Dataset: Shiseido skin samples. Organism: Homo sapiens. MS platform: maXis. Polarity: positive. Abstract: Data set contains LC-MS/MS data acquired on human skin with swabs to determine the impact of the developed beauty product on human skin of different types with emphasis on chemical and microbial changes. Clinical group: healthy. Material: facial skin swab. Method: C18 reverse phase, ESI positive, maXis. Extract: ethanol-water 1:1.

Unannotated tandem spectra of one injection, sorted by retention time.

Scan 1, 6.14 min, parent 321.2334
ProductMz | 183.079 | 290.203 | 319.237 | 242.940 | 287.197 | 299.154 | 232.932 | 254.873 | 182.075 | 312.675
relative abundance | 999 | 977 | 894 | 849 | 841 | 811 | 774 | 669 | 564 | 556

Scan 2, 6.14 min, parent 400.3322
ProductMz | 151.096 | 196.836 | 379.896 | 135.116 | 166.927 | 333.048 | 287.162 | 83.017 | 153.097 | 207.050
relative abundance | 999 | 914 | 648 | 642 | 587 | 587 | 551 | 545 | 527 | 515

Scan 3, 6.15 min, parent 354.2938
ProductMz | 354.299 | 308.298 | 337.199 | 112.109 | 320.195 | 309.296 | 213.108 | 292.873 | 312.192 | 316.118
relative abundance | 999 | 334 | 277 | 161 | 129 | 118 | 102 | 101 | 92 | 92

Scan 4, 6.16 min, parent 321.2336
ProductMz | 321.236 | 319.229 | 232.932 | 175.023 | 195.066 | 202.103 | 214.920 | 242.930 | 281.171 | 246.188
relative abundance | 999 | 222 | 202 | 175 | 152 | 151 | 149 | 145 | 139 | 120

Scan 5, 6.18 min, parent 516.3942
ProductMz | 133.087 | 103.073 | 175.131 | 456.386 | 131.106 | 89.059 | 297.004 | 457.360 | 177.109 | 432.899
relative abundance | 999 | 847 | 738 | 730 | 692 | 642 | 579 | 484 | 427 | 406

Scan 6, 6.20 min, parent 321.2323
ProductMz | 242.941 | 183.078 | 91.056 | 254.903 | 266.946 | 273.988 | 241.938 | 169.119 | 205.914 | 232.932
relative abundance | 999 | 717 | 685 | 595 | 564 | 519 | 468 | 442 | 442 | 429

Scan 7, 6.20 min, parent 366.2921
ProductMz | 320.297 | 322.309 | 329.196 | 95.085 | 346.690 | 325.171 | 158.120 | 119.087 | 329.160 | 154.126
relative abundance | 999 | 654 | 534 | 507 | 465 | 419 | 414 | 405 | 382 | 364

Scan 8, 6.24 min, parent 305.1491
ProductMz | 95.091 | 303.187 | 153.070 | 260.923 | 208.120 | 143.104 | 93.067 | 303.145 | 163.170 | 257.165
relative abundance | 999 | 828 | 764 | 728 | 664 | 650 | 592 | 585 | 571 | 550

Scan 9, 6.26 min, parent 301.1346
ProductMz | 161.133 | 292.900 | 211.206 | 257.143 | 282.251 | 95.085 | 220.176 | 93.082 | 136.120 | 123.077
relative abundance | 999 | 796 | 558 | 540 | 476 | 465 | 453 | 447 | 430 | 418

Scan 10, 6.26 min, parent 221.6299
ProductMz | 218.083 | 135.993 | 193.004 | 90.975 | 165.056
relative abundance | 999 | 976 | 821 | 527 | 441

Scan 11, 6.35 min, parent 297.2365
ProductMz | 279.230 | 297.240 | 127.114 | 183.137 | 261.923 | 262.234 | 261.207 | 107.090 | 229.015 | 192.078
relative abundance | 999 | 430 | 376 | 177 | 177 | 167 | 155 | 154 | 154 | 153

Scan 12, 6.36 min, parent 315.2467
ProductMz | 223.212 | 205.192 | 297.248 | 149.128 | 313.261 | 110.104 | 137.132 | 260.153 | 313.137 | 251.239
relative abundance | 999 | 903 | 635 | 426 | 406 | 356 | 339 | 268 | 265 | 257

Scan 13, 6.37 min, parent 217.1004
ProductMz | 217.103 | 205.118 | 195.107 | 113.097 | 79.100 | 204.091 | 198.092 | 186.103 | 195.160
relative abundance | 999 | 128 | 104 | 95 | 88 | 71 | 65 | 64 | 15

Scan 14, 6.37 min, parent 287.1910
ProductMz | 285.331 | 240.919 | 264.071 | 285.242 | 277.112 | 109.098 | 195.026 | 267.228 | 179.176 | 215.144
relative abundance | 999 | 520 | 455 | 455 | 407 | 389 | 317 | 239 | 108 | 108

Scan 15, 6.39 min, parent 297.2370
ProductMz | 183.137 | 279.234 | 280.237 | 297.241 | 281.241 | 184.139 | 232.122 | 251.242 | 95.071 | 165.071
relative abundance | 999 | 682 | 372 | 278 | 265 | 264 | 242 | 239 | 201 | 183

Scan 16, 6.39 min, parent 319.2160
ProductMz | 270.913 | 100.046 | 193.019 | 262.072 | 283.163 | 302.212 | 230.945 | 301.207
relative abundance | 999 | 884 | 834 | 685 | 669 | 421 | 165 | 132

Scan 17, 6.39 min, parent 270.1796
ProductMz | 214.159 | 215.161 | 172.115 | 155.143 | 139.109 | 111.141 | 211.208 | 123.120 | 231.117 | 151.007
relative abundance | 999 | 241 | 168 | 156 | 153 | 151 | 148 | 135 | 135 | 127

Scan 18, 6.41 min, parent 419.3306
ProductMz | 359.307 | 299.276 | 359.261 | 110.096 | 189.169 | 93.068 | 147.112 | 300.273 | 360.193 | 259.905
relative abundance | 999 | 881 | 819 | 794 | 622 | 619 | 526 | 460 | 442 | 408

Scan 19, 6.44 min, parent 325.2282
ProductMz | 325.232 | 183.074 | 95.083 | 295.192 | 287.189 | 81.076 | 163.026 | 111.118 | 323.257 | 209.186
relative abundance | 999 | 193 | 91 | 71 | 65 | 64 | 64 | 63 | 63 | 61

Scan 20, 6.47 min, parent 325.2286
ProductMz | 283.262 | 308.905 | 285.888 | 257.865 | 215.055 | 323.113 | 237.072 | 203.093 | 112.119 | 157.115
relative abundance | 999 | 661 | 576 | 500 | 461 | 428 | 418 | 414 | 390 | 390

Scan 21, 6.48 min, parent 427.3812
ProductMz | 324.324 | 427.386 | 325.327 | 326.331 | 341.045
relative abundance | 999 | 264 | 198 | 20 | 11

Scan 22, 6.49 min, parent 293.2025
ProductMz | 165.166 | 263.909 | 231.206 | 291.202 | 165.133 | 291.241 | 273.199 | 100.989 | 256.220 | 275.198
relative abundance | 999 | 880 | 821 | 792 | 772 | 772 | 752 | 633 | 613 | 613

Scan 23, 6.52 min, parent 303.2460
ProductMz | 285.241 | 211.205 | 283.159 | 123.115 | 301.173 | 286.247 | 212.210 | 85.102 | 95.085 | 287.252
relative abundance | 999 | 600 | 180 | 163 | 137 | 109 | 103 | 79 | 69 | 50

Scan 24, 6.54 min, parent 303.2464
ProductMz | 211.202 | 285.240 | 301.163 | 283.158 | 290.899 | 212.225 | 243.219 | 99.115 | 198.115 | 212.185
relative abundance | 999 | 912 | 505 | 435 | 302 | 245 | 236 | 216 | 208 | 186

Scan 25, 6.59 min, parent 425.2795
ProductMz | 324.326 | 239.115 | 368.251 | 133.084 | 192.108 | 306.150 | 322.314 | 244.902 | 269.932 | 282.846
relative abundance | 999 | 205 | 188 | 171 | 170 | 150 | 150 | 140 | 136 | 136

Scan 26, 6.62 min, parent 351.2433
ProductMz | 351.248 | 349.177 | 347.169 | 173.134 | 334.966 | 243.906 | 181.121 | 261.250 | 88.039 | 317.870
relative abundance | 999 | 219 | 128 | 118 | 112 | 109 | 105 | 105 | 104 | 99

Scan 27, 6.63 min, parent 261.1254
ProductMz | 261.129 | 206.013 | 161.064 | 211.950 | 259.149 | 245.188 | 242.106 | 249.143 | 188.080 | 228.850
relative abundance | 999 | 103 | 98 | 96 | 83 | 79 | 75 | 67 | 61 | 56

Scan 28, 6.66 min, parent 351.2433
ProductMz | 351.248 | 349.178 | 261.219 | 218.102 | 315.094 | 199.185 | 331.144 | 114.024 | 300.906 | 331.261
relative abundance | 999 | 128 | 45 | 43 | 40 | 37 | 36 | 35 | 33 | 32

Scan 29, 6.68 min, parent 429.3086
ProductMz | 324.325 | 311.189 | 329.198 | 365.143 | 426.318 | 410.354 | 213.126 | 95.083 | 194.044 | 384.183
relative abundance | 999 | 545 | 539 | 367 | 327 | 311 | 302 | 293 | 289 | 283

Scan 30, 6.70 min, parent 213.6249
ProductMz | 149.014 | 131.001 | 193.118 | 139.115 | 195.097 | 184.111 | 203.136 | 86.977 | 112.985 | 179.941
relative abundance | 999 | 637 | 476 | 445 | 393 | 383 | 322 | 309 | 294 | 272

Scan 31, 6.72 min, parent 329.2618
ProductMz | 237.222 | 311.259 | 219.211 | 121.101 | 123.116 | 255.233 | 329.266 | 137.132 | 109.102 | 312.254
relative abundance | 999 | 965 | 584 | 330 | 318 | 260 | 258 | 218 | 212 | 197

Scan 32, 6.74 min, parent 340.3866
ProductMz | 200.238 | 198.218 | 338.207 | 329.919 | 201.238 | 149.134 | 233.142
relative abundance | 999 | 978 | 921 | 618 | 608 | 577 | 479

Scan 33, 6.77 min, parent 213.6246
ProductMz | 202.120 | 167.019 | 173.117 | 185.039 | 211.127 | 91.053 | 212.065 | 149.082 | 197.100 | 163.977
relative abundance | 999 | 382 | 311 | 306 | 287 | 227 | 210 | 199 | 199 | 191

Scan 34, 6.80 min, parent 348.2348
ProductMz | 303.163 | 293.168 | 289.999 | 331.049 | 315.185 | 325.868 | 331.295 | 278.247 | 152.900 | 285.971
relative abundance | 999 | 794 | 534 | 500 | 397 | 370 | 363 | 137 | 123 | 89

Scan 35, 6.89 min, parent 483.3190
ProductMz | 283.173 | 269.249 | 239.145 | 465.373 | 243.115 | 111.116 | 247.057 | 466.374 | 362.154 | 360.963
relative abundance | 999 | 283 | 195 | 144 | 105 | 97 | 90 | 90 | 78 | 78

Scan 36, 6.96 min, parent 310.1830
ProductMz | 255.230 | 205.089 | 233.069 | 174.068 | 303.192 | 275.206 | 189.039 | 152.057 | 304.185 | 251.077
relative abundance | 999 | 987 | 702 | 522 | 494 | 441 | 409 | 373 | 353 | 349

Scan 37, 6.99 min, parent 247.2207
ProductMz | 229.214 | 230.216 | 149.008 | 229.257 | 89.063 | 206.101 | 241.856 | 185.031 | 231.094
relative abundance | 999 | 379 | 133 | 105 | 89 | 57 | 49 | 41 | 31

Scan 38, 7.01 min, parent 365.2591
ProductMz | 365.264 | 175.148 | 169.014 | 362.754 | 325.208 | 257.219 | 303.229 | 303.945 | 326.113
relative abundance | 999 | 59 | 53 | 47 | 40 | 39 | 39 | 35 | 23

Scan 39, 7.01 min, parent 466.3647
ProductMz | 255.230 | 256.234 | 449.344 | 281.245 | 464.279 | 450.348 | 277.178 | 212.209 | 395.214 | 299.058
relative abundance | 999 | 272 | 177 | 91 | 87 | 57 | 53 | 45 | 45 | 45

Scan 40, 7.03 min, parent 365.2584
ProductMz | 157.095 | 347.200 | 182.070 | 305.046 | 319.189 | 324.164 | 315.181 | 115.076 | 139.117 | 363.264
relative abundance | 999 | 943 | 864 | 830 | 830 | 763 | 718 | 707 | 629 | 617

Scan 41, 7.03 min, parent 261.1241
ProductMz | 209.030 | 199.020 | 109.095 | 243.227
relative abundance | 999 | 922 | 883 | 704

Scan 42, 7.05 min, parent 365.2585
ProductMz | 196.093 | 257.158 | 305.087 | 345.140 | 281.248 | 189.080 | 321.148 | 266.938 | 217.194 | 355.212
relative abundance | 999 | 947 | 703 | 614 | 600 | 526 | 526 | 518 | 481 | 429

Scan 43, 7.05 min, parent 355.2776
ProductMz | 263.236 | 245.225 | 179.176 | 264.241 | 161.134 | 353.273 | 175.142 | 177.159 | 95.085 | 163.162
relative abundance | 999 | 420 | 271 | 145 | 134 | 123 | 114 | 105 | 92 | 91

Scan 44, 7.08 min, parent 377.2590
ProductMz | 299.909 | 157.100 | 237.166 | 375.202 | 169.029 | 139.126 | 135.111 | 358.098 | 343.193 | 329.175
relative abundance | 999 | 820 | 810 | 791 | 735 | 688 | 641 | 622 | 452 | 236

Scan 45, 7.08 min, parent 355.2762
ProductMz | 353.266 | 245.233 | 189.165 | 263.228 | 246.148 | 264.248 | 149.012 | 327.182 | 331.217 | 151.071
relative abundance | 999 | 357 | 349 | 239 | 209 | 189 | 185 | 175 | 170 | 165

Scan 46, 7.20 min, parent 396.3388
ProductMz | 350.341 | 351.348 | 256.264 | 239.236 | 95.083 | 112.112 | 113.115 | 137.132 | 268.259 | 352.347
relative abundance | 999 | 309 | 293 | 194 | 154 | 149 | 131 | 70 | 62 | 58

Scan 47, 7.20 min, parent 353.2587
ProductMz | 331.215 | 217.038 | 245.044 | 153.025 | 223.042 | 225.042 | 313.207 | 311.183 | 241.112 | 323.292
relative abundance | 999 | 564 | 415 | 344 | 331 | 331 | 321 | 297 | 294 | 287

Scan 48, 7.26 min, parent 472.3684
ProductMz | 240.158 | 158.116 | 336.253 | 404.318 | 254.171 | 322.233 | 266.170 | 268.193 | 137.131 | 348.256
relative abundance | 999 | 351 | 346 | 337 | 280 | 206 | 168 | 163 | 161 | 154

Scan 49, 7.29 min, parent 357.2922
ProductMz | 355.260 | 339.288 | 265.254 | 337.212 | 323.216 | 174.990 | 355.367 | 294.120 | 262.916 | 192.189
relative abundance | 999 | 513 | 429 | 139 | 115 | 114 | 92 | 84 | 83 | 80

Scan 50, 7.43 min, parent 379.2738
ProductMz | 183.028 | 366.292 | 361.313 | 337.161 | 329.891 | 337.199 | 167.035 | 192.900 | 316.147 | 180.978
relative abundance | 999 | 897 | 758 | 675 | 666 | 666 | 657 | 601 | 555 | 546

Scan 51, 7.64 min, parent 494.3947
ProductMz | 283.261 | 284.265 | 477.378 | 478.381 | 491.331 | 494.389 | 479.392 | 174.069 | 389.335 | 492.297
relative abundance | 999 | 225 | 184 | 71 | 40 | 29 | 29 | 29 | 25 | 25

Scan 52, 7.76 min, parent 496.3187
ProductMz | 496.324 | 311.297 | 303.236 | 97.098 | 93.071 | 133.084 | 235.080 | 111.117 | 254.139 | 494.782
relative abundance | 999 | 564 | 413 | 360 | 354 | 337 | 308 | 302 | 269 | 262

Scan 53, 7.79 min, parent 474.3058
ProductMz | 311.294 | 103.073 | 201.106 | 419.226 | 281.239 | 415.271 | 474.305 | 333.191 | 414.271 | 428.949
relative abundance | 999 | 871 | 804 | 804 | 699 | 699 | 699 | 623 | 616 | 579

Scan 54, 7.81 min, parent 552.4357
ProductMz | 297.277 | 535.418 | 311.289 | 298.285 | 536.423 | 312.301 | 126.091 | 381.262 | 544.301 | 550.357
relative abundance | 999 | 464 | 232 | 210 | 178 | 77 | 61 | 55 | 55 | 55

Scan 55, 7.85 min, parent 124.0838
ProductMz | 124.085 | 124.039 | 123.089 | 124.116
relative abundance | 999 | 159 | 60 | 49

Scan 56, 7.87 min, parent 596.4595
ProductMz | 297.277 | 311.290 | 579.452 | 298.283 | 312.301 | 133.083 | 327.197 | 255.228 | 580.524 | 287.153
relative abundance | 999 | 392 | 347 | 258 | 231 | 92 | 72 | 54 | 54 | 47

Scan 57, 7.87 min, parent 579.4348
ProductMz | 311.293 | 297.274 | 312.293 | 298.278 | 429.358 | 474.387 | 577.664 | 473.375 | 313.300 | 430.361
relative abundance | 999 | 628 | 299 | 173 | 105 | 76 | 58 | 55 | 55 | 47

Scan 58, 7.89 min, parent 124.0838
ProductMz | 124.087 | 124.037
relative abundance | 999 | 108

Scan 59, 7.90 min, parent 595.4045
ProductMz | 311.292 | 579.444 | 297.279 | 312.293 | 177.111 | 586.661 | 297.328 | 143.051 | 580.450 | 189.130
relative abundance | 999 | 496 | 340 | 208 | 202 | 202 | 179 | 177 | 167 | 163

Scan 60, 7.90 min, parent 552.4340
ProductMz | 297.280 | 311.291 | 535.414 | 537.014 | 536.425 | 266.188 | 298.273 | 493.358 | 527.989 | 548.512
relative abundance | 999 | 783 | 376 | 164 | 158 | 155 | 136 | 134 | 127 | 123

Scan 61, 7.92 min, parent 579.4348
ProductMz | 311.291 | 312.296 | 80.954 | 577.293 | 579.437 | 324.291 | 577.399 | 257.105 | 292.112 | 561.414
relative abundance | 999 | 355 | 269 | 229 | 227 | 225 | 225 | 223 | 201 | 188

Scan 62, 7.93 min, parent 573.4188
ProductMz | 571.398 | 570.421 | 531.295 | 415.005 | 536.987 | 447.238 | 383.655 | 247.012 | 435.365 | 378.225
relative abundance | 999 | 342 | 207 | 184 | 171 | 169 | 144 | 132 | 131 | 129

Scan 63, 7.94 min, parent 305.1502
ProductMz | 305.154 | 286.165 | 303.224 | 253.913 | 162.899 | 231.877 | 279.913 | 194.112 | 286.816 | 288.853
relative abundance | 999 | 114 | 99 | 96 | 93 | 88 | 76 | 68 | 68 | 65

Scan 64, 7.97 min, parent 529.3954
ProductMz | 527.383 | 462.921 | 155.094 | 271.120 | 123.116 | 232.127 | 509.448 | 454.990 | 312.293 | 117.088
relative abundance | 999 | 196 | 174 | 166 | 153 | 153 | 147 | 145 | 135 | 127

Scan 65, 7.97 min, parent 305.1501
ProductMz | 90.976 | 233.016 | 261.884 | 255.321 | 303.175 | 80.947 | 235.808 | 303.145 | 255.296 | 252.781
relative abundance | 999 | 854 | 745 | 708 | 472 | 427 | 354 | 300 | 200 | 191

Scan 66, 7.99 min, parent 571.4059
ProductMz | 569.405 | 337.301 | 569.711 | 99.077 | 169.047 | 552.497 | 433.291 | 302.817 | 135.966 | 95.086
relative abundance | 999 | 713 | 671 | 497 | 492 | 486 | 476 | 460 | 449 | 438

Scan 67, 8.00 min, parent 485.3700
ProductMz | 485.376 | 483.371 | 483.324 | 471.398 | 108.090 | 380.459 | 450.787 | 161.126 | 340.292 | 215.126
relative abundance | 999 | 371 | 340 | 118 | 116 | 110 | 100 | 91 | 79 | 78

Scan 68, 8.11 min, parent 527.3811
ProductMz | 525.384 | 204.118 | 342.786 | 97.100 | 508.516 | 403.740 | 177.103 | 232.078 | 298.161 | 233.104
relative abundance | 999 | 693 | 683 | 612 | 541 | 475 | 464 | 464 | 442 | 415

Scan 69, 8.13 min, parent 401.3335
ProductMz | 401.339 | 175.145 | 383.327 | 365.323 | 185.134 | 216.136 | 311.303 | 175.119 | 303.264 | 341.286
relative abundance | 999 | 197 | 151 | 149 | 94 | 93 | 89 | 83 | 81 | 78

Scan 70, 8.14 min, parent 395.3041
ProductMz | 393.211 | 173.068 | 353.285 | 393.107 | 337.679
relative abundance | 999 | 307 | 241 | 232 | 149

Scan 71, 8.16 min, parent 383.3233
ProductMz | 95.083 | 338.334 | 165.160 | 93.070 | 311.155 | 217.064 | 232.211 | 245.180 | 183.000 | 365.309
relative abundance | 999 | 616 | 604 | 598 | 575 | 534 | 523 | 459 | 418 | 418

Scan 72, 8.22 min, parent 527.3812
ProductMz | 184.886 | 357.921 | 118.093 | 517.381 | 481.969 | 143.106 | 242.081 | 439.706 | 511.218 | 257.225
relative abundance | 999 | 638 | 631 | 618 | 579 | 566 | 546 | 487 | 473 | 467

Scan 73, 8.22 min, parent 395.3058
ProductMz | 395.309 | 393.218 | 149.023 | 370.837 | 241.183 | 132.985 | 348.896
relative abundance | 999 | 149 | 131 | 100 | 92 | 87 | 80

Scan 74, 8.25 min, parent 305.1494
ProductMz | 218.036 | 254.872 | 199.026 | 194.873 | 263.174 | 257.888 | 260.046 | 163.907 | 281.902 | 80.947
relative abundance | 999 | 990 | 767 | 669 | 660 | 633 | 606 | 589 | 571 | 508

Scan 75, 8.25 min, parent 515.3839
ProductMz | 371.277 | 223.057 | 512.355 | 312.237 | 513.355 | 226.952 | 284.812 | 371.345 | 476.654 | 497.368
relative abundance | 999 | 226 | 226 | 199 | 177 | 164 | 164 | 164 | 160 | 160

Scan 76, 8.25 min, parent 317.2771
ProductMz | 317.282 | 299.273 | 231.209 | 80.948 | 175.147 | 243.208 | 205.204 | 173.136 | 135.112 | 233.195
relative abundance | 999 | 424 | 249 | 203 | 186 | 173 | 171 | 167 | 161 | 150

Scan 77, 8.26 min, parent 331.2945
ProductMz | 331.298 | 313.288 | 162.904 | 158.993 | 149.056 | 113.079 | 156.125 | 270.016 | 329.195 | 91.059
relative abundance | 999 | 216 | 174 | 121 | 118 | 90 | 90 | 89 | 80 | 72

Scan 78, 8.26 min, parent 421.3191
ProductMz | 257.092 | 195.121 | 395.223 | 80.947 | 302.932 | 365.314 | 419.353 | 383.320 | 217.198 | 285.132
relative abundance | 999 | 957 | 926 | 789 | 789 | 757 | 715 | 705 | 694 | 652

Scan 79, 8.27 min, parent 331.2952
ProductMz | 313.287 | 314.293 | 91.059 | 283.057 | 95.014 | 117.075 | 96.991 | 83.083 | 149.136 | 256.132
relative abundance | 999 | 948 | 719 | 556 | 479 | 469 | 438 | 413 | 382 | 352

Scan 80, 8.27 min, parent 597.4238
ProductMz | 597.431 | 127.149 | 509.830 | 309.274 | 559.434 | 357.210 | 595.434 | 347.185 | 478.719 | 134.093
relative abundance | 999 | 136 | 94 | 90 | 90 | 85 | 85 | 83 | 83 | 82

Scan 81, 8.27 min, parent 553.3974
ProductMz | 133.089 | 384.740 | 543.883 | 339.337 | 348.167 | 241.196 | 551.391 | 89.060 | 247.931 | 210.118
relative abundance | 999 | 537 | 450 | 443 | 405 | 352 | 340 | 333 | 325 | 322

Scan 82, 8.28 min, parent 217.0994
ProductMz | 121.105 | 80.947
relative abundance | 999 | 666

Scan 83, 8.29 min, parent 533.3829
ProductMz | 514.947 | 311.297 | 159.112 | 243.171 | 231.204 | 362.980 | 513.459 | 195.100 | 130.049 | 477.264
relative abundance | 999 | 774 | 753 | 704 | 584 | 570 | 570 | 535 | 521 | 521

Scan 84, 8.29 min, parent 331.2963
ProductMz | 331.299 | 91.066 | 99.067 | 311.878 | 206.054 | 314.285 | 131.084 | 139.087 | 162.902 | 95.016
relative abundance | 999 | 664 | 626 | 604 | 555 | 450 | 384 | 346 | 335 | 269

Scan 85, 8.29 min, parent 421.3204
ProductMz | 121.101 | 387.336 | 352.793 | 387.695 | 280.040 | 341.949 | 402.977 | 280.907
relative abundance | 999 | 820 | 663 | 620 | 589 | 568 | 568 | 536

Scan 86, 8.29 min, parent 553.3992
ProductMz | 553.397 | 498.596 | 86.105 | 163.152 | 439.266 | 536.853 | 223.060 | 383.357 | 293.217 | 369.088
relative abundance | 999 | 208 | 195 | 187 | 187 | 181 | 179 | 177 | 175 | 154

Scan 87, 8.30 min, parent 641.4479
ProductMz | 641.450 | 639.000 | 243.840 | 638.459 | 365.255 | 109.099 | 602.667 | 310.261 | 639.443 | 311.294
relative abundance | 999 | 267 | 254 | 242 | 224 | 209 | 204 | 191 | 191 | 184

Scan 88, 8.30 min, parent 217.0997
ProductMz | 217.103 | 189.087 | 171.946 | 200.116
relative abundance | 999 | 133 | 124 | 104

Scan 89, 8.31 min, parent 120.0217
ProductMz | 90.509 | 101.953 | 103.962
relative abundance | 999 | 672 | 106

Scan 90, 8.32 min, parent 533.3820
ProductMz | 317.941 | 223.097 | 327.817 | 341.711 | 266.166 | 406.357 | 326.877 | 311.289 | 497.915 | 530.693
relative abundance | 999 | 920 | 841 | 811 | 761 | 761 | 732 | 662 | 633 | 574

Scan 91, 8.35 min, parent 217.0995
ProductMz | 189.135
relative abundance | 999

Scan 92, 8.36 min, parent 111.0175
ProductMz | 108.517 | 109.516 | 100.510 | 99.511 | 101.170
relative abundance | 999 | 309 | 267 | 159 | 34

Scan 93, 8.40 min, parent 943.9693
ProductMz | 943.980 | 847.673 | 880.516 | 941.642 | 729.489 | 261.123 | 827.069 | 444.783 | 819.047 | 941.350
relative abundance | 999 | 302 | 269 | 264 | 223 | 194 | 191 | 189 | 186 | 184

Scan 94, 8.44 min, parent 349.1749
ProductMz | 347.289 | 329.841 | 219.985
relative abundance | 999 | 639 | 494

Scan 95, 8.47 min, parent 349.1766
ProductMz | 157.082 | 133.085 | 347.157 | 328.922
relative abundance | 999 | 910 | 822 | 403

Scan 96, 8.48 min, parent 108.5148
ProductMz | 108.080
relative abundance | 999

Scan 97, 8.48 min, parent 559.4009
ProductMz | 460.295 | 557.402 | 490.383 | 187.150 | 353.347 | 349.186 | 284.196 | 324.167 | 251.151 | 278.133
relative abundance | 999 | 847 | 816 | 709 | 694 | 656 | 618 | 587 | 565 | 565

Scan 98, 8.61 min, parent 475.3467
ProductMz | 475.352 | 163.083 | 472.309 | 184.889 | 306.817 | 435.751 | 111.115 | 138.908 | 473.256 | 473.367
relative abundance | 999 | 73 | 72 | 67 | 63 | 58 | 56 | 53 | 47 | 47

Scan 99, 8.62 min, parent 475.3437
ProductMz | 286.116 | 469.130 | 363.821 | 200.970 | 306.817 | 438.899 | 366.730 | 89.058 | 233.186 | 283.262
relative abundance | 999 | 868 | 812 | 803 | 803 | 710 | 663 | 644 | 644 | 635

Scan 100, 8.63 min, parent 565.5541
ProductMz | 282.278 | 310.313 | 309.325 | 327.333 | 283.285 | 311.314 | 299.301 | 281.294 | 300.297 | 282.219
relative abundance | 999 | 631 | 284 | 176 | 139 | 136 | 114 | 98 | 95 | 75
